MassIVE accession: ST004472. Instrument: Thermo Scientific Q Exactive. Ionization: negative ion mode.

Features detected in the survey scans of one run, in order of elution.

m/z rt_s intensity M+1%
97.000 996 5.0e5 -
191.104 996 2.9e5 -
78.981 996 1.7e5 -
85.999 996 2.9e5 -
92.975 997 2.0e5 -
78.937 997 1.7e5 -
96.939 998 4.8e5 -
134.894 998 2.6e5 -
202.025 999 2.0e5 -
97.000 999 4.7e5 -
141.071 999 3.1e5 -
115.003 999 1.4e5 -
140.964 1000 3.4e5 4
98.024 1000 2.8e5 -
191.102 1001 2.4e5 -
115.076 1001 1.6e5 11
78.981 1001 1.5e5 -
92.975 1002 2.1e5 -
87.009 1003 2.1e5 -
97.000 1003 4.4e5 -
97.000 1003 3.5e5 -
78.981 1003 1.5e5 -
131.035 1005 1.3e5 -
190.936 1006 2.8e5 -
87.009 1006 2.3e5 -
85.999 1006 2.9e5 -
143.071 1006 1.1e5 -
85.029 1007 1.3e5 -
78.936 1008 1.3e5 -
96.939 1008 4.1e5 -
132.086 1008 2.4e5 -
98.024 1008 2.2e5 7
191.106 1008 1.6e5 -
96.938 1009 2.5e5 -
132.086 1009 2.3e5 -
190.937 1009 1.9e5 -
87.009 1011 2.2e5 -
213.085 1011 1.9e5 9
190.934 1011 2.6e5 -
97.001 1011 3.1e5 -
140.964 1011 2.7e5 5
251.041 1012 1.0e5 -
141.070 1014 2.8e5 -
191.104 1014 2.6e5 -
154.947 1014 1.1e5 -
87.009 1015 2.0e5 -
115.076 1015 1.9e5 -
140.962 1017 2.5e5 -
154.947 1017 1.1e5 -
134.894 1017 2.1e5 -
156.998 1018 1.5e5 -
143.107 1020 2.5e5 -
96.939 1021 2.8e5 -
85.029 1022 1.2e5 -
141.070 1023 2.6e5 -
134.894 1023 2.3e5 -
87.009 1023 2.2e5 -
115.040 1023 4.6e5 -
191.102 1024 1.9e5 -
140.962 1024 2.3e5 -
154.947 1024 1.4e5 -
156.998 1025 1.5e5 -
294.993 1025 1.0e5 -
97.000 1026 2.8e5 -
141.070 1026 2.4e5 -
190.936 1027 2.5e5 -
140.964 1027 2.4e5 -
76.970 1030 2.0e5 -
154.947 1030 1.4e5 -
156.998 1031 1.5e5 -
136.991 1031 1.2e5 -
191.106 1032 1.7e5 -
154.947 1034 1.5e5 -
141.071 1035 2.1e5 -
173.104 1035 4.8e5 7
156.005 1036 1.1e5 -
156.001 1036 2.4e5 -
96.939 1039 2.6e5 -
145.043 1039 1.7e5 -
115.003 1039 1.3e5 -
320.047 1039 1.1e5 14
101.061 1040 1.9e5 -
227.005 1040 1.1e5 -
146.966 1042 3.7e5 -
143.107 1042 2.4e5 -
141.069 1042 2.0e5 -
265.057 1042 2.4e5 -
243.075 1042 1.9e5 -
96.938 1043 2.5e5 -
97.000 1043 2.5e5 -
191.106 1044 1.0e5 -
145.154 1045 1.8e5 -
241.086 1045 1.6e5 -
146.095 1045 1.2e5 -
227.101 1045 4.3e5 9
172.957 1045 3.7e5 -
141.069 1045 1.9e5 -
196.994 1046 1.5e5 -
278.000 1046 3.8e5 -
106.041 1046 1.2e5 -
